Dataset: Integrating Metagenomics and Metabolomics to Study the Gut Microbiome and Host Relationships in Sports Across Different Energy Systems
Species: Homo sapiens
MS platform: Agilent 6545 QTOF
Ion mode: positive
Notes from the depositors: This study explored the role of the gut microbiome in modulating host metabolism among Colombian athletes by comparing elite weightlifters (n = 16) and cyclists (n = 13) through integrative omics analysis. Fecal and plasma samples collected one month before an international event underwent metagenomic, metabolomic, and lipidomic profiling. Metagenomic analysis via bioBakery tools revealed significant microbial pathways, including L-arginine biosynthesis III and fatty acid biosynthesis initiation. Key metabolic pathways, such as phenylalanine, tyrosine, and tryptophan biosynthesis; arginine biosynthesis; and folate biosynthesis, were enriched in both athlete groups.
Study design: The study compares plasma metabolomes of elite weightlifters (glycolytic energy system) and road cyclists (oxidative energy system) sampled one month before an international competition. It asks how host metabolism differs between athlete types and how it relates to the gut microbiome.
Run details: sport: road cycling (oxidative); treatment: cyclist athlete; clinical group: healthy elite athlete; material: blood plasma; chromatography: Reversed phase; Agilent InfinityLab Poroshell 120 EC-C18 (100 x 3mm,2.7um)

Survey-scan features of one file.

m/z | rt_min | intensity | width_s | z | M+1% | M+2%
162.877 | 19.49 | 4.9e3 | 52 | - | - | -
73.962 | 19.49 | 4.0e3 | 72 | - | - | -
178.872 | 19.49 | 3.7e3 | 57 | - | - | -
86.937 | 19.49 | 3.5e3 | 47 | - | - | -
73.969 | 19.49 | 2.1e3 | 73 | - | - | -
435.719 | 19.49 | 1.4e3 | 21 | - | - | -
88.952 | 19.50 | 8.1e3 | 61 | - | - | -
73.938 | 19.50 | 7.1e3 | 63 | - | - | -
244.867 | 19.50 | 2.4e3 | 22 | - | - | -
97.962 | 19.50 | 1.3e3 | 6 | - | - | -
208.883 | 19.52 | 4.6e3 | 38 | - | - | -
509.719 | 19.52 | 4.2e3 | 30 | - | - | -
105.954 | 19.52 | 3.2e3 | 65 | - | - | -
112.956 | 19.52 | 3.0e3 | 48 | - | - | -
93.984 | 19.52 | 1.9e3 | 12 | - | - | -
202.872 | 19.52 | 1.6e3 | 38 | - | - | -
105.963 | 19.52 | 1.6e3 | 74 | - | - | -
79.942 | 19.54 | 3.4e3 | 18 | - | - | -
114.966 | 19.54 | 1.6e3 | 17 | - | - | -
177.864 | 19.55 | 6.0e3 | 50 | - | - | -
236.877 | 19.55 | 1.7e3 | 19 | - | - | -
507.723 | 19.55 | 1.6e3 | 22 | - | - | -
284.807 | 19.55 | 1.5e3 | 45 | - | - | -
115.943 | 19.57 | 3.6e3 | 45 | - | - | -
188.877 | 19.57 | 2.4e3 | 30 | - | - | -
67.935 | 19.57 | 2.4e3 | 25 | - | - | -
113.975 | 19.57 | 1.7e3 | 28 | - | - | -
90.966 | 19.58 | 5.8e3 | 32 | - | - | -
107.950 | 19.58 | 2.5e3 | 47 | - | - | -
118.967 | 19.58 | 2.1e3 | 42 | - | - | -
115.963 | 19.58 | 1.8e3 | 18 | - | - | -
104.947 | 19.58 | 1.4e3 | 24 | - | - | -
56.942 | 19.60 | 7.3e3 | 31 | - | - | -
218.867 | 19.60 | 6.7e3 | 42 | - | - | -
91.955 | 19.60 | 4.4e3 | 51 | - | - | -
206.917 | 19.60 | 3.4e3 | 37 | - | - | -
178.922 | 19.60 | 2.0e3 | 28 | - | - | -
83.940 | 19.62 | 1.8e3 | 23 | - | - | -
319.795 | 19.62 | 1.6e3 | 4 | - | - | -
106.953 | 19.62 | 1.6e3 | 42 | - | - | -
324.803 | 19.63 | 1.3e3 | 10 | - | - | -
170.866 | 19.65 | 1.6e3 | 42 | - | - | -
117.957 | 19.65 | 1.3e3 | 18 | - | - | -
75.954 | 19.65 | 1.3e3 | 11 | - | - | -
82.938 | 19.68 | 2.9e3 | 4 | - | - | -
74.943 | 19.68 | 1.7e3 | 28 | - | - | -
79.006 | 19.68 | 1.6e3 | 30 | - | - | -
102.955 | 19.70 | 1.6e3 | 25 | - | - | -
118.954 | 19.70 | 1.3e3 | 26 | - | - | -
90.974 | 19.73 | 2.4e3 | 32 | - | - | -
121.063 | 19.73 | 1.8e3 | 36 | - | - | -
102.947 | 19.75 | 2.3e3 | 22 | - | - | -
55.942 | 19.77 | 1.4e3 | 43 | - | - | -
90.957 | 19.82 | 4.7e3 | 14 | - | - | -
88.959 | 19.82 | 1.5e3 | 6 | - | - | -
101.940 | 19.83 | 2.0e3 | 35 | - | - | -
99.967 | 19.85 | 5.4e3 | 29 | - | - | -
91.948 | 19.90 | 2.6e3 | 10 | - | - | -
67.998 | 19.90 | 1.5e3 | 17 | - | - | -
53.939 | 19.91 | 1.3e3 | 6 | - | - | -
170.914 | 19.93 | 1.8e3 | 29 | - | - | -
168.925 | 20.00 | 1.5e3 | 9 | - | - | -
91.949 | 20.10 | 1.7e3 | 13 | - | - | -
102.013 | 20.15 | 1.3e3 | 7 | - | - | -
90.958 | 20.18 | 2.7e3 | 63 | - | - | -
101.947 | 20.21 | 1.4e3 | 18 | - | - | -
76.943 | 20.23 | 1.3e3 | 7 | - | - | -
67.998 | 20.24 | 1.7e3 | 15 | - | - | -
99.985 | 20.26 | 1.2e3 | 6 | - | - | -
105.945 | 20.28 | 1.7e3 | 8 | - | - | -
72.954 | 20.34 | 6.6e3 | 15 | - | - | -
81.946 | 20.34 | 1.6e3 | 13 | - | - | -
116.972 | 20.38 | 2.1e3 | 11 | - | - | -
97.008 | 20.48 | 2.6e3 | 22 | - | - | -
93.955 | 20.48 | 1.3e3 | 10 | - | - | -
107.049 | 20.66 | 1.9e3 | 22 | - | - | -
73.938 | 20.71 | 1.9e3 | 40 | - | - | -
100.948 | 20.72 | 1.9e3 | 17 | - | - | -
93.984 | 20.74 | 2.2e3 | 10 | - | - | -
122.055 | 20.87 | 1.7e3 | 7 | - | - | -
121.064 | 20.89 | 2.2e3 | 70 | - | - | -
72.946 | 20.97 | 5.3e3 | 43 | - | - | -
117.935 | 21.04 | 2.8e3 | 4 | - | - | -
102.947 | 21.09 | 1.6e3 | 10 | - | - | -
100.944 | 21.09 | 1.4e3 | 7 | - | - | -
90.903 | 21.10 | 1.4e3 | 12 | - | - | -
122.054 | 21.17 | 1.8e3 | 14 | - | - | -
118.099 | 21.19 | 1.3e3 | 15 | - | - | -
206.916 | 21.24 | 1.6e3 | 20 | - | - | -
76.943 | 21.24 | 1.3e3 | 5 | - | - | -
79.007 | 21.28 | 1.3e3 | 77 | - | - | -
67.998 | 21.35 | 1.5e3 | 5 | - | - | -
74.953 | 21.35 | 1.3e3 | 4 | - | - | -
100.948 | 21.38 | 1.4e3 | 9 | - | - | -
381.297 | 21.70 | 1.3e3 | 21 | - | - | -
107.049 | 21.73 | 3.0e3 | 13 | - | - | -
107.950 | 21.94 | 1.6e3 | 12 | - | - | -
